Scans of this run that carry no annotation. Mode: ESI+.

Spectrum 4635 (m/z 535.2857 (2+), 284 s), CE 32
203.1028	999
535.2784	602
129.1024	369
867.4725	239
84.0808	228
110.0717	157
868.4719	100
333.2061	94
86.0965	87
240.1334	86
84.0444	71
204.1055	61
420.2425	54
754.3956	53
112.1122	46
186.0880	44
526.2880	43
482.7638	43
222.1253	42
129.1387	38
569.3029	37
187.1446	37
316.1872	35
468.7634	33
526.7712	31
195.1140	29
434.2292	26
216.1347	26
198.1242	25
628.3297	24
474.2505	23
185.0937	23
279.1401	23
297.1553	23
152.1432	23
460.2674	22

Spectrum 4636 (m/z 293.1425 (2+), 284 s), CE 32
120.0809	999
231.1128	921
110.0714	871
284.1370	600
213.0979	555
232.6245	517
310.1510	483
84.0442	335
235.1194	331
223.0836	302
70.0652	264
230.1286	255
284.6360	238
166.0623	220
186.0922	182
258.1245	180
246.6211	177
233.1241	145
232.1169	125
83.0605	123
207.1248	108
136.0755	107
162.1029	77
311.1582	74
155.5811	69
121.0844	68
215.8722	63
247.1220	57
259.1097	53
52.1828	50
84.0804	49
517.8953	48
74.8742	45

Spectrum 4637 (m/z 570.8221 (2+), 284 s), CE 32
570.8228	999
201.1235	540
110.0715	380
129.1024	216
86.0965	174
84.0808	144
229.1184	107
266.1615	100
147.1131	91
561.8181	90
562.3135	85
248.1571	82
343.1612	77
87.0554	73
614.3629	72
130.0864	72
349.2083	60
414.1988	59
456.7669	58
141.1023	50
183.1128	48
158.0929	46
186.0884	46
251.1503	43
477.3055	42
513.3105	42
202.1267	38
156.1018	38
912.5226	37
88.0394	37
727.4424	35
798.4882	31
230.1558	24
331.1955	23
299.1703	21
457.2696	21

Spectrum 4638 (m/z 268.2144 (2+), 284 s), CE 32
268.2145	999
259.7028	789
112.1121	480
81.0700	437
84.0810	374
250.6976	339
99.0802	303
58.0653	233
260.2035	223
201.6589	153
259.2085	152
333.2052	150
210.1727	142
250.0934	138
172.0614	132
260.7080	132
121.0842	128
129.1383	115
213.1608	104
232.0826	95
136.0606	94
98.0964	92
419.3384	83
291.2059	82
251.1949	81
407.2910	79
219.1404	77
345.2510	70
110.0714	70
120.0816	63
156.0785	60
70.0650	59
84.0444	59
74.0605	59
389.2855	54
129.1028	49

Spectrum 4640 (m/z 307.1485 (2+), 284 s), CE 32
266.1352	999
298.1432	452
275.1405	362
289.1381	342
266.6359	340
110.0714	238
298.6424	140
289.6393	111
275.6421	108
284.1462	104
422.2004	61
224.1069	52
109.0631	33
164.1062	33
156.0771	25
218.1071	24
93.0442	22
267.1386	20

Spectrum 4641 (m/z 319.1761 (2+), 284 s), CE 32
319.1731	999
296.1735	601
110.0715	418
246.1549	284
296.6750	203
130.0501	180
84.0445	172
273.1206	164
156.0765	155
269.1570	148
232.1563	145
85.0283	143
255.1599	136
287.1706	133
310.1727	125
218.1587	118
204.6365	94
454.2749	91
246.6530	91
287.6643	79
292.1596	70
109.0760	55
255.6602	52
269.6577	52
190.6394	49
352.2466	48
310.6687	47
232.6587	46
241.1612	46
380.2730	43
301.1268	41
86.0966	39
70.0651	39
205.1359	37
120.0806	35
227.6390	34

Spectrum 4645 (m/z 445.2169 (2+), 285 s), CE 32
72.0808	999
129.1024	770
84.0445	589
355.1602	585
110.0714	415
84.0808	321
240.1345	245
337.1519	244
102.0556	202
86.0970	198
118.0864	189
239.1507	186
361.2054	185
489.2664	175
101.0707	173
472.2389	172
201.1227	150
754.3291	132
88.0392	127
445.2187	127
227.0652	118
181.0600	117
471.2573	98
383.1558	93
226.1183	84
372.1851	79
222.1228	78
233.1115	77
70.0287	75
473.2398	71
70.0650	67
139.0868	66
377.6708	63
257.1605	61
373.1743	59
284.0892	59

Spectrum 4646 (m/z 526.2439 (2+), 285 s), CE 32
110.0714	999
136.0754	643
84.0446	581
520.8998	473
182.0814	303
88.0394	241
84.0809	228
521.2305	223
253.0924	217
165.0532	200
129.1024	197
130.0663	196
515.2252	189
87.0552	166
101.0712	165
86.0964	143
491.8818	137
450.2162	127
674.8157	121
247.1077	118
293.1107	109
634.7883	107
235.0858	97
500.2281	92
292.1275	91
159.0920	88
698.8134	85
187.1448	84
626.2775	79
83.0604	74
482.1675	74
263.0796	73
486.2151	72
509.5464	72
202.0852	71
597.2473	70

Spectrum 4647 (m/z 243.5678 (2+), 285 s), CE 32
85.0284	999
185.0807	621
110.0713	609
226.0685	423
104.1071	345
229.0005	341
83.0490	146
185.0457	122
225.0968	118
86.0962	98
184.9115	96
229.9292	91
144.1037	70
185.9082	68
192.9782	68
231.0001	63
143.0313	60
196.9206	60
100.1134	59
84.9600	58
302.7672	55
263.0263	54
84.0440	53
134.9033	53
166.5103	51
185.5508	51
210.9931	51
443.7950	46
162.8986	46
112.1381	43

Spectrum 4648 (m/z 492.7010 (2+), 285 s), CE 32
492.7014	999
443.1649	383
72.0809	316
84.0446	191
342.1558	185
399.6703	183
129.1024	164
159.0770	160
110.0715	155
102.0552	140
141.0660	132
70.0652	131
84.0809	129
434.1617	124
350.1349	120
187.1440	109
376.6489	95
443.6685	88
226.1051	88
609.8170	81
283.6162	72
477.2385	71
187.0747	69
475.1849	65
400.1737	61
101.0711	59
292.6207	58
124.0398	56
484.1982	55
483.6965	54
584.2372	49
645.8181	46
130.0502	44
284.1047	43
391.1582	42
86.0965	42

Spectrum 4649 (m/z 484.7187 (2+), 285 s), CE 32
484.7187	999
159.0764	262
141.0659	251
72.0809	167
435.1845	161
102.0551	134
782.3647	132
187.0714	130
391.6859	118
84.0445	112
129.1025	110
324.0802	110
110.0710	88
426.1801	79
84.0809	79
124.0393	78
568.2719	58
324.1655	54
550.2635	53
667.3358	52
783.3683	45
683.3013	41
475.7161	39
240.1348	39
426.6741	37
392.1882	35
435.6944	35
255.0974	33
239.1496	33
645.3516	33
96.0436	33
736.3270	31
101.0711	31
233.1142	30
310.1299	29
456.2120	28

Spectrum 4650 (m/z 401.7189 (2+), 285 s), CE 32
86.0965	999
332.1928	796
129.1023	779
72.0809	653
84.0445	552
84.0810	379
110.0718	360
431.2634	324
147.1132	273
102.0552	270
226.1197	267
261.1566	241
241.0829	210
354.1664	196
231.0984	190
544.3520	177
185.1648	173
156.0764	160
195.0771	159
244.1297	140
167.0810	138
130.0864	135
213.0867	133
130.0500	120
259.0919	120
213.1604	119
129.0659	108
401.7197	105
333.1953	98
272.6783	86
152.0713	83
209.0925	81
326.1731	75
437.2223	72
251.1400	72
297.1522	72

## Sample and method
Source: Homo sapiens
Acquired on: Thermo Q Exactive HF-X Orbitrap
Study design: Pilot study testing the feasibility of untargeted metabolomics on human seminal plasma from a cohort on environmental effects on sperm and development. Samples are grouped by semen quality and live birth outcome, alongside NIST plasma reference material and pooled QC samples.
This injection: material: seminal plasma; clinical group: low semen quality; birth outcome: Not-live birth; chromatography: Reversed phase; Acquity UPLC HSS T3 C18 (100 x 2.1mm, 1.8um); seminal quality: LSQ
Study: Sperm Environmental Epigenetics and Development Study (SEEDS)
